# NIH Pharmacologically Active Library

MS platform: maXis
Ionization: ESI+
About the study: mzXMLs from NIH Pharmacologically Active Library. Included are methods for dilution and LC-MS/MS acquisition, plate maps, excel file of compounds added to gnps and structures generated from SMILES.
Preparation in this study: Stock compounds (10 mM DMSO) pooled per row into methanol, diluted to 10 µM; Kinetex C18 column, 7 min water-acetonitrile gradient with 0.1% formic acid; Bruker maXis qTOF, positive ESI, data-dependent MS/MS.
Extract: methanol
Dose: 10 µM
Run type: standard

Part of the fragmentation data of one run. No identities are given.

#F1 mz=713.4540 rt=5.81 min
56.0109 : 20
171.0596 : 19
234.1993 : 21
325.1358 : 22
398.4317 : 26
441.2177 : 22
456.8390 : 24
458.4314 : 24
522.6239 : 28
537.4102 : 23
539.4009 : 21
637.0535 : 31
711.4308 : 24
713.4460 : 100

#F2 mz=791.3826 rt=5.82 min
178.8784 : 48
311.2582 : 44
320.2661 : 53
389.2090 : 39
407.1820 : 100
408.1856 : 85
421.2026 : 43
529.2195 : 41
534.3739 : 66
534.8847 : 42
535.2162 : 42
537.3925 : 87
603.1701 : 46
631.3444 : 47

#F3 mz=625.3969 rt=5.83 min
185.0643 : 53
199.1001 : 100
217.0628 : 64
273.1332 : 68
276.1149 : 55
301.1690 : 57
356.6917 : 63
358.9167 : 52
452.8367 : 62
457.6949 : 60
468.8502 : 52
478.9454 : 51
486.1419 : 52
572.2350 : 56

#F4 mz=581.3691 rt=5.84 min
107.9654 : 6
156.9722 : 6
168.9345 : 6
185.0806 : 7
199.0929 : 6
217.0951 : 6
232.0966 : 8
292.9023 : 6
304.9423 : 7
331.1773 : 6
371.1741 : 6
565.3616 : 6
579.3320 : 8
581.3631 : 100

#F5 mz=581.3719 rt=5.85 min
155.0705 : 10
156.0710 : 8
171.0676 : 10
172.0637 : 8
217.0748 : 8
220.0171 : 8
230.1119 : 8
301.1452 : 9
339.2875 : 8
502.2163 : 9
509.2840 : 10
523.2668 : 10
543.0228 : 9
581.3649 : 100

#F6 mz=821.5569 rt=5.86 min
173.1332 : 5
309.0927 : 5
353.3506 : 5
361.1628 : 5
369.1920 : 10
372.6968 : 5
393.2056 : 5
518.6014 : 6
537.3935 : 100
537.5637 : 8
538.3947 : 32
539.1431 : 5
539.3961 : 13
540.3979 : 8

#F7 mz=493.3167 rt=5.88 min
171.0600 : 9
186.0867 : 8
208.0334 : 9
228.1025 : 10
238.8710 : 10
262.0028 : 9
268.8479 : 10
270.7047 : 10
343.9557 : 14
369.1434 : 17
381.1815 : 9
401.1626 : 8
420.3503 : 8
493.3143 : 100

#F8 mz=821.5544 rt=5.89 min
145.9995 : 18
185.0050 : 18
216.7611 : 16
292.1978 : 15
371.0924 : 16
402.7388 : 19
411.2108 : 18
451.2122 : 22
460.7237 : 18
537.3937 : 100
538.4020 : 22
539.9706 : 16
578.3557 : 20
591.3274 : 16

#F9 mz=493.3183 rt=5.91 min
108.0874 : 56
158.9634 : 62
178.0915 : 46
205.0868 : 78
213.1105 : 48
220.9360 : 55
221.0188 : 53
258.1572 : 52
270.9894 : 48
297.1173 : 45
365.1463 : 100
421.1704 : 51
439.7811 : 47
446.3039 : 46

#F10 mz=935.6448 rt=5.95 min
146.9839 : 20
181.0224 : 11
221.0444 : 8
278.2222 : 11
321.1378 : 32
341.9943 : 9
350.2703 : 8
419.1777 : 41
420.2078 : 9
421.1580 : 10
421.2309 : 100
422.2406 : 13
424.2639 : 9
537.3925 : 12

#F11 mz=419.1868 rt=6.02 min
132.1230 : 22
188.9810 : 24
207.0840 : 30
222.9879 : 23
232.8946 : 23
234.9830 : 24
253.1481 : 22
256.9593 : 25
289.8377 : 36
319.1631 : 23
344.9046 : 25
366.6919 : 36
385.1676 : 26
419.1810 : 100

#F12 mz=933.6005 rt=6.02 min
193.0937 : 10
299.2068 : 11
381.2209 : 10
419.1805 : 100
419.2608 : 12
420.1911 : 30
421.1869 : 16
422.1989 : 10
502.8090 : 9
537.3886 : 12
538.3907 : 16
540.3954 : 10
600.4070 : 11
694.5343 : 10

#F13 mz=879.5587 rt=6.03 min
98.0912 : 32
115.0750 : 26
156.9871 : 24
216.9660 : 31
223.0919 : 29
252.2211 : 23
320.8686 : 26
337.2042 : 24
357.1691 : 27
365.1319 : 100
366.1345 : 31
385.1520 : 25
416.2626 : 23
537.3841 : 64

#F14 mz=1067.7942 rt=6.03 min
313.1820 : 85
314.1833 : 22
501.1412 : 23
537.3843 : 31
549.2501 : 19
553.2877 : 19
553.3765 : 100
554.3815 : 57
609.2717 : 22
631.7451 : 21
649.8220 : 22
806.2031 : 24
863.8002 : 22
951.9677 : 19

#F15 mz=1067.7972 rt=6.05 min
313.1808 : 100
357.1425 : 26
399.0477 : 21
408.9286 : 27
537.2949 : 22
537.3896 : 53
538.3917 : 22
538.7861 : 22
551.3975 : 42
551.4349 : 29
553.3719 : 99
554.3632 : 29
555.3694 : 20
689.1311 : 25

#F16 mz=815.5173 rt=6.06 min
228.1291 : 18
331.1387 : 19
357.1688 : 21
358.9389 : 19
389.1933 : 18
391.1748 : 22
402.8817 : 20
422.0568 : 24
533.7437 : 30
537.3873 : 89
539.3936 : 26
604.3781 : 21
635.1008 : 20
815.5071 : 100

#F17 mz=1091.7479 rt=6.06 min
171.0987 : 18
186.9398 : 19
234.8181 : 17
240.9616 : 64
409.1360 : 31
411.1410 : 40
575.4956 : 19
577.3331 : 100
578.3339 : 55
579.3241 : 30
579.3983 : 21
580.3262 : 29
624.7553 : 18
790.0369 : 17

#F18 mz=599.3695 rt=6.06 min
133.9387 : 46
198.9649 : 47
205.1009 : 51
216.9891 : 57
227.2013 : 51
229.9514 : 46
234.9935 : 85
243.1592 : 56
254.0037 : 57
286.1962 : 52
385.1712 : 100
505.8525 : 57
510.2804 : 46
538.3950 : 76

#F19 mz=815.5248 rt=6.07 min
144.9334 : 17
155.0553 : 16
201.1156 : 18
218.9404 : 17
319.9671 : 19
331.9288 : 16
348.8225 : 17
415.8727 : 18
463.2639 : 16
537.3923 : 98
538.3987 : 38
541.3857 : 16
606.7684 : 16
815.5131 : 100

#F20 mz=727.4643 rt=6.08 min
75.0272 : 18
163.9835 : 14
171.0585 : 21
184.9559 : 17
226.9492 : 16
270.9478 : 18
272.1306 : 16
397.1099 : 16
406.0520 : 18
484.2125 : 15
534.9262 : 15
537.3919 : 18
704.3615 : 15
727.4584 : 100

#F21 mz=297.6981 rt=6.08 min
68.8980 : 35
110.9743 : 40
117.0670 : 58
126.9540 : 48
144.9622 : 100
155.0777 : 40
162.9748 : 51
168.9783 : 41
184.1150 : 56
184.9450 : 49
193.0991 : 36
216.9933 : 45
226.8952 : 64
263.1763 : 49

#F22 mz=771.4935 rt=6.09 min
110.9702 : 8
140.0772 : 6
214.0210 : 6
230.0966 : 9
230.9458 : 6
247.2204 : 8
252.8792 : 9
292.2316 : 6
375.2175 : 7
403.1898 : 6
494.7902 : 6
700.3954 : 6
766.3084 : 6
771.4866 : 100

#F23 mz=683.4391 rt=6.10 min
171.0676 : 11
243.1657 : 12
333.0833 : 13
367.2678 : 14
393.7303 : 11
434.0234 : 11
537.3876 : 17
578.0823 : 15
591.3317 : 11
597.3062 : 23
614.1946 : 16
680.4743 : 13
681.4843 : 11
683.4318 : 100

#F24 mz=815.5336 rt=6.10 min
262.1508 : 8
303.1896 : 9
339.1881 : 9
403.1859 : 9
473.1308 : 8
506.0053 : 12
537.3898 : 100
538.3928 : 65
538.5142 : 9
539.3936 : 12
547.5770 : 8
592.3146 : 8
670.6671 : 9
687.6227 : 8

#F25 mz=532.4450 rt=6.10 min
104.9993 : 54
107.0017 : 78
114.9448 : 42
115.0187 : 89
124.0796 : 55
216.9778 : 52
228.9267 : 46
234.9922 : 100
253.0121 : 44
301.2140 : 42
356.1581 : 49
383.2912 : 75
385.1693 : 62
392.9053 : 49

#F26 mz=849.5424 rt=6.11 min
305.3143 : 9
335.1246 : 23
410.0005 : 13
417.2217 : 12
437.8258 : 10
465.8984 : 10
511.5857 : 10
537.3903 : 100
538.3956 : 61
539.3944 : 25
539.4362 : 10
807.2833 : 12
807.9863 : 10
846.5027 : 9

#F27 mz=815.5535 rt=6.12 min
301.1398 : 3
537.3911 : 100
537.4813 : 2
538.3956 : 43
539.3941 : 10
540.4033 : 2

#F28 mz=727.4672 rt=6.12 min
103.0793 : 63
130.0245 : 58
144.0986 : 58
215.0939 : 98
227.1325 : 59
227.9100 : 69
229.1045 : 61
269.7231 : 68
274.1375 : 57
301.1348 : 100
376.2014 : 58
403.1941 : 82
638.1602 : 60
646.2354 : 59

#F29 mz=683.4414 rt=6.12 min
142.0570 : 4
155.0680 : 6
173.0833 : 5
186.0839 : 4
199.0931 : 4
200.1014 : 7
210.0967 : 5
214.1201 : 7
215.0910 : 6
259.1144 : 4
359.2241 : 5
436.2407 : 5
597.3251 : 11
683.4318 : 100

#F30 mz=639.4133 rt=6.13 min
173.0990 : 7
215.0791 : 7
235.0595 : 6
242.9797 : 7
243.1293 : 7
271.0813 : 7
274.1441 : 8
301.1369 : 7
361.1927 : 12
362.1846 : 12
390.9748 : 8
537.4342 : 7
553.2933 : 17
639.4053 : 100

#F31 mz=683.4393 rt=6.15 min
142.0369 : 58
170.0825 : 62
171.0612 : 60
185.0833 : 76
259.1175 : 100
286.8097 : 76
353.1408 : 54
392.2271 : 62
403.2258 : 61
431.2869 : 56
435.2267 : 90
537.3995 : 70
538.3926 : 75
680.4637 : 64

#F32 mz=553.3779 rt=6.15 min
107.9654 : 18
127.0369 : 16
139.0685 : 20
187.9428 : 18
216.9807 : 17
233.9682 : 19
244.1724 : 18
305.3665 : 27
313.1890 : 16
342.0497 : 17
371.1918 : 17
373.7577 : 17
502.3095 : 21
551.3537 : 100

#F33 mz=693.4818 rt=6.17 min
144.9671 : 6
236.9704 : 6
321.8465 : 6
338.9500 : 5
350.0991 : 5
487.9518 : 6
501.4846 : 7
535.3689 : 5
538.3900 : 5
545.0883 : 6
595.7978 : 6
650.1826 : 6
680.6262 : 6
693.4730 : 100

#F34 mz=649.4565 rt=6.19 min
119.0481 : 6
162.9710 : 7
320.8369 : 6
322.1787 : 6
341.7039 : 7
395.2644 : 7
424.7113 : 7
428.1350 : 6
482.2716 : 6
483.2808 : 6
518.1481 : 6
537.1759 : 6
537.4001 : 21
649.4475 : 100

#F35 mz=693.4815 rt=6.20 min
121.1551 : 14
149.0235 : 14
234.1480 : 13
264.9362 : 15
277.2175 : 16
287.1436 : 14
301.1382 : 14
325.1328 : 15
342.0977 : 14
405.0667 : 13
437.7969 : 14
452.7988 : 21
557.1057 : 20
693.4714 : 100

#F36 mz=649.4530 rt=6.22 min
147.0694 : 10
222.1718 : 11
304.9254 : 9
318.8581 : 10
333.2727 : 9
360.2383 : 10
375.9008 : 10
385.1606 : 10
452.0965 : 10
469.2604 : 10
525.4183 : 9
537.3921 : 9
603.2793 : 10
649.4485 : 100

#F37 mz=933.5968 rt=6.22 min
221.0458 : 11
250.8895 : 11
271.9048 : 11
288.8970 : 11
418.2801 : 11
419.1760 : 19
419.1805 : 29
419.2780 : 12
420.1844 : 12
421.2487 : 13
537.3914 : 100
538.3945 : 25
539.4031 : 21
734.9076 : 13

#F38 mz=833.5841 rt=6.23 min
263.0737 : 42
273.0218 : 48
277.9240 : 35
319.1709 : 55
322.2398 : 46
333.0984 : 36
335.9560 : 35
397.2379 : 34
537.3836 : 81
538.3893 : 100
539.1572 : 36
539.3941 : 41
540.3958 : 40
601.3547 : 35

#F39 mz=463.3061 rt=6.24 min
125.0527 : 9
127.0364 : 11
132.9572 : 12
140.9125 : 9
190.0691 : 11
214.1056 : 10
291.0218 : 11
337.1536 : 11
377.1951 : 11
393.6833 : 10
441.7957 : 10
444.4813 : 9
452.2951 : 9
463.3040 : 100

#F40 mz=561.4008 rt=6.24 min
117.0973 : 5
201.0059 : 4
206.2287 : 4
219.2148 : 4
269.2755 : 4
296.0961 : 4
300.9897 : 4
368.7190 : 5
375.1600 : 5
382.4542 : 5
461.0569 : 4
499.6859 : 5
559.2972 : 4
561.3953 : 100

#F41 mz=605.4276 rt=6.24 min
132.0294 : 14
168.8829 : 17
191.9616 : 16
253.0091 : 13
253.9630 : 13
315.1870 : 14
336.3681 : 15
424.9042 : 13
440.1155 : 13
538.4009 : 21
552.3992 : 15
554.1595 : 15
559.9469 : 16
605.4221 : 100

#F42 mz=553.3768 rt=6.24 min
124.0509 : 16
133.0847 : 14
170.0956 : 18
180.9236 : 15
279.9549 : 14
281.8697 : 14
287.1572 : 15
303.8799 : 18
338.9136 : 14
363.1109 : 16
369.0783 : 14
413.8100 : 19
466.2324 : 20
551.3516 : 100

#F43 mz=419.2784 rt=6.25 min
72.0829 : 18
88.0824 : 18
142.0575 : 31
148.0073 : 23
175.0634 : 21
211.0557 : 18
254.9027 : 25
258.0743 : 19
289.1337 : 18
292.1264 : 27
331.2300 : 19
375.1098 : 18
403.2062 : 21
419.2757 : 100

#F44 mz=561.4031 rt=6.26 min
137.9441 : 7
139.0051 : 5
161.0986 : 5
216.9953 : 8
264.1202 : 6
297.1996 : 7
302.6942 : 5
349.2356 : 6
369.6518 : 6
474.2743 : 5
513.2708 : 7
555.7953 : 6
559.3734 : 5
561.3966 : 100

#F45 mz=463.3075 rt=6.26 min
87.0264 : 78
127.0346 : 69
133.0650 : 78
133.0879 : 89
156.0733 : 83
226.1495 : 83
240.0133 : 69
243.1657 : 64
245.8890 : 77
273.8507 : 64
286.0349 : 69
300.3027 : 67
303.8519 : 69
378.2191 : 100

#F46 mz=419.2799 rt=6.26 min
131.0910 : 84
132.0796 : 79
134.9057 : 75
150.9369 : 77
165.0712 : 79
219.0080 : 75
239.9455 : 86
266.1100 : 86
272.1078 : 93
346.9555 : 79
368.8945 : 84
376.3132 : 91
401.7244 : 100
417.4819 : 79

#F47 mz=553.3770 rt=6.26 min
141.0494 : 17
160.9546 : 19
215.0792 : 18
258.8644 : 22
273.1825 : 20
294.2117 : 21
294.9325 : 21
303.1376 : 21
312.1617 : 18
313.1755 : 30
346.3959 : 20
386.1723 : 19
391.8763 : 24
551.3512 : 100

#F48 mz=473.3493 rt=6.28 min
106.9568 : 75
117.0911 : 62
128.9535 : 72
132.9575 : 50
182.2194 : 68
219.9644 : 75
364.9877 : 53
393.2419 : 51
405.8892 : 53
427.2140 : 100
435.1657 : 56
445.3051 : 78
448.8148 : 51
455.2554 : 57

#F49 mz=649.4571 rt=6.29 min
129.9837 : 18
133.9900 : 19
135.0079 : 23
151.0034 : 17
185.0026 : 17
245.0571 : 17
305.2734 : 17
405.9774 : 20
413.0946 : 21
433.1129 : 17
467.4519 : 17
538.3845 : 17
616.3441 : 17
649.4482 : 100

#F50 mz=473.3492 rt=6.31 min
157.0575 : 13
168.9531 : 13
215.1821 : 13
217.9794 : 13
232.9258 : 14
274.1349 : 13
298.1381 : 16
304.1582 : 19
305.1470 : 21
357.1816 : 14
367.7688 : 14
373.4549 : 13
381.1639 : 15
473.3428 : 100

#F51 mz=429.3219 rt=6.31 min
162.9714 : 9
216.9873 : 10
244.9201 : 10
261.1375 : 8
271.9577 : 8
273.1439 : 9
323.1878 : 10
338.3613 : 9
340.3155 : 8
371.1776 : 10
395.3247 : 9
405.4643 : 8
408.7332 : 8
429.3196 : 100

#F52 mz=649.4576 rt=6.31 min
139.0103 : 81
197.8135 : 100
218.9855 : 70
234.9868 : 85
301.9442 : 85
305.9137 : 76
386.2322 : 74
387.2146 : 74
408.1741 : 74
444.0125 : 83
495.3629 : 83
520.8576 : 87
537.3897 : 83
541.3601 : 70

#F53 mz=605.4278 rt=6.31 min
217.0547 : 6
223.0035 : 6
242.8252 : 5
268.8550 : 6
277.2181 : 6
279.1003 : 7
320.8840 : 6
346.0045 : 5
370.0893 : 5
376.8049 : 7
484.7489 : 5
537.4045 : 8
603.7056 : 7
605.4256 : 100

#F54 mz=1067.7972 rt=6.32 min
264.2002 : 18
282.8134 : 25
312.1838 : 16
313.1810 : 53
314.1819 : 18
479.7313 : 20
486.7668 : 18
498.0688 : 17
536.2688 : 18
537.3926 : 46
553.3739 : 100
553.3892 : 60
554.3923 : 76
555.3625 : 31

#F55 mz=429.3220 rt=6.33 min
123.0885 : 71
144.9624 : 71
149.1280 : 80
152.9955 : 71
190.0361 : 67
204.0024 : 63
226.9586 : 94
261.1272 : 92
279.1328 : 63
303.1798 : 78
370.0616 : 74
383.1512 : 100
392.7872 : 67
403.1781 : 74

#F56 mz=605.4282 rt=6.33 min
143.0135 : 18
147.0789 : 12
169.9995 : 14
202.9945 : 12
220.9243 : 15
300.1511 : 14
357.1205 : 13
411.7638 : 15
454.4478 : 12
474.3050 : 17
537.3978 : 18
538.2004 : 14
538.3970 : 12
605.4222 : 100

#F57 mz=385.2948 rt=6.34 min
123.1216 : 65
144.9552 : 76
176.9116 : 83
178.0677 : 67
197.0971 : 74
246.8232 : 65
265.8343 : 67
272.9393 : 85
294.7618 : 61
304.1540 : 100
311.1851 : 63
347.2116 : 78
382.3685 : 87
382.8396 : 94

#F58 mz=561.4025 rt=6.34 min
138.1290 : 6
139.1460 : 6
220.0584 : 6
224.9063 : 7
263.2122 : 6
293.1818 : 6
303.1447 : 6
358.9772 : 6
423.1991 : 7
439.2014 : 6
527.6648 : 7
546.9720 : 7
547.3817 : 7
561.3965 : 100

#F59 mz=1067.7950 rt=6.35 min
164.9282 : 25
313.1757 : 56
314.1695 : 23
315.1687 : 30
331.0886 : 21
443.8981 : 23
522.7614 : 22
537.3876 : 83
539.4069 : 23
553.3809 : 100
553.6113 : 24
554.3723 : 87
555.3768 : 33
557.2325 : 22

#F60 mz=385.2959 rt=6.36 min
90.9748 : 22
128.9439 : 22
147.1149 : 22
168.1953 : 22
175.0077 : 23
198.1208 : 23
200.2387 : 23
207.0237 : 24
210.1224 : 22
220.0108 : 24
234.9920 : 24
308.1829 : 25
324.8668 : 25
385.2922 : 100
